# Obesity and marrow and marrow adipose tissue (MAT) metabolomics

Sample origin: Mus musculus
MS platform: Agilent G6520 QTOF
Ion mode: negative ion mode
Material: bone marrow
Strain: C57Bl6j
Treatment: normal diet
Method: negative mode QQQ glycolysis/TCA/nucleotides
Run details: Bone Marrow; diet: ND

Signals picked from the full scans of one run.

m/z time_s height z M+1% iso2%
477.753 383 2.8e3 - - -
361.835 383 2.3e3 - - -
852.592 383 2.3e3 - - -
752.111 383 1.8e3 - - -
742.665 383 1.7e3 - - -
823.602 383 1.5e3 - - -
1178.447 383 1.4e3 - - -
1121.488 383 1.4e3 - - -
1047.990 383 1.2e3 - - -
258.848 383 1.1e3 - - -
976.497 384 4.2e3 - - -
794.632 384 3.5e3 1 43 -
914.543 384 3.2e3 - - -
825.604 384 2.5e3 - - -
174.089 384 2.4e3 - - -
301.047 384 2.3e3 - - -
595.668 384 2.3e3 - - -
217.118 384 1.9e3 - - -
1002.480 384 1.8e3 - - -
173.009 384 1.5e3 - - -
1161.904 384 1.4e3 - - -
948.525 384 1.2e3 - - -
189.037 385 4.5e3 - - -
856.585 385 2.7e3 - - -
419.795 385 2.4e3 - - -
537.709 385 1.5e3 - - -
1074.979 385 1.4e3 - - -
754.108 385 1.4e3 - - -
513.751 385 1.4e3 - - -
267.075 385 1.3e3 - - -
1134.926 385 1.3e3 - - -
944.521 385 1.2e3 - - -
1055.549 385 1.1e3 - - -
870.023 385 1.1e3 - - -
798.627 386 4.1e3 - - -
1030.466 386 2.6e3 1 68 86
783.086 386 2.4e3 1 56 -
978.495 386 2.1e3 - - -
302.044 386 1.7e3 - - -
1029.461 386 1.6e3 - - -
954.968 386 1.4e3 - - -
987.039 386 1.2e3 - - -
950.525 386 1.2e3 - - -
571.710 386 1.1e3 - - -
457.788 386 1.1e3 - - -
471.762 387 3.9e3 - - -
854.584 387 2.9e3 - - -
653.626 387 2.9e3 - - -
971.501 387 2.4e3 - - -
955.971 387 2.1e3 - - -
916.540 387 1.9e3 - - -
1000.488 387 1.5e3 - - -
1178.344 387 1.3e3 - - -
751.112 387 1.3e3 - - -
1189.857 387 1.1e3 - - -
942.518 387 1.1e3 - - -
529.721 388 3.4e3 - - -
1088.422 388 2.2e3 - - -
927.983 388 2.1e3 - - -
753.109 388 2.0e3 - - -
988.942 388 1.3e3 - - -
898.003 388 1.2e3 - - -
148.981 388 1.1e3 - - -
781.089 389 2.9e3 - - -
782.087 389 2.4e3 - - -
973.500 389 2.0e3 - - -
928.982 389 2.0e3 - - -
1090.418 389 2.0e3 - - -
780.089 389 1.7e3 - - -
1014.923 389 1.7e3 - - -
966.512 389 1.5e3 - - -
954.956 389 1.4e3 - - -
792.634 389 1.4e3 - - -
1104.860 389 1.3e3 - - -
1034.458 389 1.3e3 - - -
309.087 389 1.3e3 - - -
957.960 390 2.3e3 1 72 50
1144.374 390 1.5e3 - - -
1046.893 390 1.4e3 - - -
1101.847 390 1.3e3 - - -
365.139 390 1.3e3 - - -
975.498 390 1.3e3 - - -
1092.413 390 1.2e3 - - -
256.851 390 1.2e3 - - -
316.808 390 1.1e3 - - -
535.712 391 4.4e3 - - -
985.946 391 2.2e3 1 91 71
956.964 391 2.1e3 - - -
1015.922 391 1.9e3 - - -
859.492 391 1.6e3 - - -
852.589 391 1.5e3 - - -
915.444 391 1.4e3 - - -
1073.876 391 1.4e3 - - -
891.455 391 1.2e3 - - -
899.004 391 1.2e3 1 80 -
258.850 391 1.2e3 - - -
736.565 392 2.8e3 - - -
955.964 392 2.0e3 - - -
821.512 392 1.8e3 - - -
925.981 392 1.5e3 - - -
1160.818 392 1.4e3 - - -
855.485 392 1.4e3 - - -
944.420 392 1.4e3 - - -
706.594 392 1.3e3 - - -
713.585 392 1.2e3 - - -
1188.815 392 1.2e3 - - -
703.599 392 1.2e3 - - -
365.136 392 1.1e3 - - -
203.024 393 2.4e3 - - -
763.552 393 2.4e3 - - -
939.422 393 2.0e3 - - -
928.969 393 1.8e3 1 73 -
1103.853 393 1.6e3 - - -
1013.926 393 1.4e3 - - -
1056.345 393 1.2e3 - - -
771.541 393 1.2e3 - - -
983.936 393 1.2e3 - - -
769.543 394 3.1e3 - - -
202.054 394 3.0e3 - - -
1001.378 394 2.8e3 - - -
766.544 394 1.4e3 - - -
767.545 395 4.1e3 - - -
823.507 395 3.7e3 1 44 109
737.570 395 2.9e3 - - -
738.563 395 2.7e3 1 70 -
1057.343 395 2.6e3 - - -
985.934 395 1.6e3 - - -
997.386 395 1.6e3 - - -
1028.459 395 1.5e3 1 95 -
1173.278 395 1.5e3 - - -
778.992 395 1.4e3 - - -
880.466 395 1.2e3 - - -
249.036 396 3.0e3 - - -
587.680 396 3.0e3 - - -
889.457 396 3.0e3 - - -
146.984 396 2.5e3 - - -
913.445 396 2.4e3 - - -
1028.259 396 2.2e3 - - -
1121.291 396 2.2e3 - - -
945.418 396 1.8e3 - - -
1087.319 396 1.8e3 - - -
1029.361 396 1.8e3 - - -
853.485 396 1.7e3 - - -
1055.350 396 1.6e3 - - -
1074.875 396 1.4e3 - - -
725.026 396 1.4e3 - - -
1190.775 396 1.4e3 - - -
852.485 396 1.4e3 - - -
1063.331 396 1.2e3 - - -
867.486 396 1.1e3 - - -
1159.790 396 1.1e3 - - -
765.547 397 4.3e3 - - -
705.594 397 4.0e3 - - -
1115.302 397 3.8e3 1 44 -
941.424 397 3.2e3 1 71 93
1059.340 397 3.1e3 - - -
722.031 397 2.9e3 - - -
711.586 397 2.8e3 - - -
911.440 397 2.1e3 - - -
1000.386 397 2.0e3 - - -
971.399 397 1.9e3 - - -
735.570 397 1.8e3 - - -
969.400 397 1.8e3 - - -
1118.310 397 1.5e3 - - -
1132.828 397 1.5e3 - - -
600.587 397 1.2e3 - - -
827.503 398 3.0e3 - - -
250.836 398 3.0e3 - - -
723.029 398 2.7e3 - - -
1061.344 398 2.2e3 - - -
645.639 398 2.1e3 - - -
1058.344 398 2.0e3 - - -
214.048 398 2.0e3 - - -
1002.388 398 1.5e3 - - -
829.502 398 1.5e3 - - -
953.866 398 1.4e3 - - -
929.883 398 1.3e3 - - -
542.628 398 1.2e3 - - -
857.490 398 1.2e3 - - -
1119.296 399 3.9e3 - - -
127.051 399 2.1e3 - - -
664.071 399 2.0e3 - - -
877.478 399 1.6e3 - - -
841.943 399 1.6e3 - - -
1179.255 399 1.4e3 - - -
134.911 399 1.3e3 - - -
655.625 399 1.2e3 - - -
1027.361 399 1.1e3 - - -
838.947 400 3.0e3 - - -
912.442 400 2.8e3 - - -
692.053 400 2.5e3 - - -
1113.302 400 2.2e3 - - -
248.839 400 2.2e3 - - -
724.027 400 2.2e3 - - -
861.493 400 2.0e3 - - -
942.413 400 2.0e3 - - -
1173.260 400 1.7e3 1 94 -
665.070 400 1.7e3 - - -
1086.332 400 1.5e3 - - -
666.069 400 1.3e3 - - -
308.794 400 1.3e3 - - -
894.907 400 1.3e3 - - -
812.965 400 1.1e3 - - -
694.050 401 3.1e3 1 67 -
868.927 401 3.0e3 - - -
691.054 401 1.9e3 - - -
954.868 401 1.9e3 - - -
780.989 401 1.8e3 - - -
985.847 401 1.8e3 - - -
1118.284 401 1.6e3 - - -
940.428 401 1.6e3 - - -
1055.326 401 1.5e3 - - -
865.930 401 1.4e3 - - -
1089.302 401 1.4e3 - - -
426.709 401 1.3e3 - - -
560.794 401 1.2e3 - - -
424.713 401 1.2e3 - - -
1123.291 401 1.2e3 - - -
867.929 402 3.0e3 - - -
837.949 402 2.5e3 - - -
927.884 402 2.5e3 - - -
1177.253 402 2.4e3 1 51 -
898.907 402 2.4e3 1 82 60
721.032 402 2.4e3 - - -
866.930 402 2.4e3 - - -
809.970 402 2.4e3 - - -
924.891 402 2.1e3 - - -
810.966 402 2.0e3 - - -
1073.789 402 1.8e3 1 83 69
781.986 402 1.7e3 - - -
870.924 402 1.7e3 - - -
1087.302 402 1.7e3 - - -
1070.789 402 1.6e3 - - -
1103.762 402 1.5e3 - - -
886.457 402 1.4e3 - - -
923.893 402 1.1e3 - - -
982.850 402 1.1e3 - - -
693.051 403 3.0e3 - - -
1175.257 403 2.9e3 - - -
839.947 403 2.7e3 1 85 -
897.907 403 2.3e3 - - -
1043.805 403 2.0e3 - - -
895.910 403 1.9e3 - - -
822.415 403 1.8e3 - - -
1100.766 403 1.7e3 - - -
1016.824 403 1.6e3 1 77 -
720.037 403 1.5e3 - - -
953.874 403 1.5e3 - - -
252.834 403 1.5e3 - - -
1147.264 403 1.4e3 - - -
1187.704 403 1.3e3 - - -
894.914 403 1.2e3 - - -
708.577 403 1.1e3 - - -
1014.826 404 2.4e3 - - -
926.886 404 2.2e3 - - -
808.970 404 2.1e3 - - -
955.868 404 2.0e3 - - -
663.073 404 2.0e3 - - -
1160.725 404 1.8e3 - - -
779.991 404 1.8e3 - - -
983.848 404 1.7e3 - - -
1188.709 404 1.6e3 - - -
1158.728 404 1.4e3 - - -
132.921 404 1.4e3 - - -
662.076 404 1.3e3 - - -
806.970 404 1.2e3 - - -
925.887 405 2.3e3 - - -
1189.702 405 1.9e3 1 87 -
1072.787 405 1.8e3 - - -
928.885 405 1.8e3 - - -
1045.803 405 1.7e3 - - -
796.618 405 1.7e3 - - -
568.271 405 1.7e3 - - -
836.951 405 1.6e3 - - -
958.862 405 1.4e3 1 71 -
869.925 406 2.5e3 - - -
811.965 406 1.6e3 - - -
807.970 406 1.4e3 - - -
272.005 406 1.4e3 - - -
302.042 406 1.2e3 - - -
956.865 407 2.4e3 - - -
155.060 407 1.4e3 - - -
782.987 407 1.2e3 - - -
189.032 408 2.9e3 - - -
896.908 408 2.6e3 - - -
984.846 408 2.1e3 - - -
1015.824 408 2.0e3 - - -
1131.740 408 1.7e3 1 90 82
1159.726 408 1.7e3 - - -
1041.810 408 1.6e3 - - -
986.845 408 1.5e3 1 79 -
1129.750 408 1.4e3 - - -
1162.713 408 1.2e3 - - -
1040.810 408 1.1e3 - - -
1117.270 409 3.8e3 - - -
1115.271 409 2.9e3 - - -
1044.805 409 2.1e3 - - -
1042.808 409 2.0e3 - - -
1073.779 409 1.9e3 - - -
1102.759 409 1.9e3 - - -
1071.787 409 1.6e3 - - -
871.924 409 1.1e3 - - -
1136.559 410 1.2e3 - - -
1130.746 411 1.7e3 - - -
997.292 412 2.4e3 - - -
865.937 412 1.5e3 - - -
134.915 412 1.2e3 - - -
976.299 413 1.6e3 - - -
614.560 413 1.5e3 - - -
999.285 414 3.4e3 - - -
739.466 414 2.4e3 - - -
705.494 414 1.5e3 - - -
913.345 415 4.1e3 - - -
883.365 415 4.1e3 - - -
1116.206 415 2.7e3 - - -
617.556 415 2.6e3 - - -
916.339 415 2.0e3 - - -
708.489 415 1.5e3 1 73 -
1067.571 415 1.4e3 - - -
820.414 415 1.4e3 - - -
740.464 416 3.8e3 - - -
880.378 416 2.1e3 - - -
1119.275 417 2.7e3 - - -
1101.763 417 2.0e3 - - -
1012.830 417 1.6e3 - - -
1161.722 417 1.6e3 1 75 -
957.864 418 1.9e3 - - -
1113.277 418 1.7e3 - - -
1121.283 418 1.6e3 - - -
529.724 418 1.6e3 - - -
1158.721 418 1.5e3 - - -
1011.830 418 1.5e3 - - -
1188.701 418 1.4e3 - - -
696.048 418 1.4e3 - - -
974.500 418 1.4e3 - - -
1099.766 418 1.3e3 - - -
1179.237 418 1.2e3 - - -
823.496 419 2.1e3 - - -
129.038 419 1.3e3 - - -
522.286 420 1.8e3 - - -
1104.874 420 1.1e3 - - -
1115.260 421 2.7e3 - - -
556.601 422 4.5e3 - - -
742.461 423 1.6e3 - - -
975.297 423 1.3e3 - - -
937.328 423 1.2e3 - - -
964.313 423 1.1e3 - - -
764.451 424 4.5e3 - - -
1032.257 424 4.5e3 - - -
1146.182 424 4.4e3 1 79 -
941.331 424 4.2e3 - - -
822.411 424 4.1e3 - - -
850.391 424 4.0e3 - - -
448.671 424 3.9e3 - - -
855.385 424 3.7e3 - - -
1145.184 424 3.5e3 - - -
621.550 424 3.3e3 - - -
939.332 424 3.3e3 - - -
732.475 424 3.0e3 - - -
624.545 424 2.8e3 - - -
821.415 424 2.7e3 - - -
827.405 424 2.6e3 - - -
1031.262 424 2.6e3 - - -
997.291 424 2.4e3 - - -
909.350 424 2.4e3 - - -
589.574 424 2.2e3 - - -
1114.206 424 2.1e3 - - -
938.329 424 2.0e3 - - -
544.273 424 1.7e3 - - -
707.491 424 1.7e3 - - -
1025.269 424 1.5e3 - - -
1120.205 424 1.5e3 - - -
788.440 424 1.4e3 - - -
1141.194 424 1.2e3 - - -
511.746 424 1.2e3 - - -
767.448 425 4.6e3 - - -
914.343 425 4.2e3 - - -
884.365 425 3.9e3 - - -
1058.244 425 3.6e3 1 81 -
851.390 425 3.6e3 - - -
651.528 425 3.4e3 - - -
966.309 425 3.3e3 - - -
1116.206 425 3.3e3 - - -
1090.218 425 3.2e3 1 48 -
1027.266 425 3.1e3 - - -
1149.181 425 1.9e3 1 93 -
769.444 425 1.8e3 - - -
976.294 425 1.8e3 - - -
390.712 425 1.5e3 - - -
629.662 425 1.4e3 - - -
1088.883 425 1.3e3 - - -
1126.871 425 1.3e3 - - -
1121.246 425 1.2e3 - - -
1108.871 425 1.1e3 - - -
674.516 426 4.7e3 1 59 -
650.530 426 4.6e3 - - -
1088.222 426 4.5e3 - - -
856.382 426 4.4e3 - - -
388.715 426 4.3e3 - - -
999.288 426 3.6e3 1 97 88
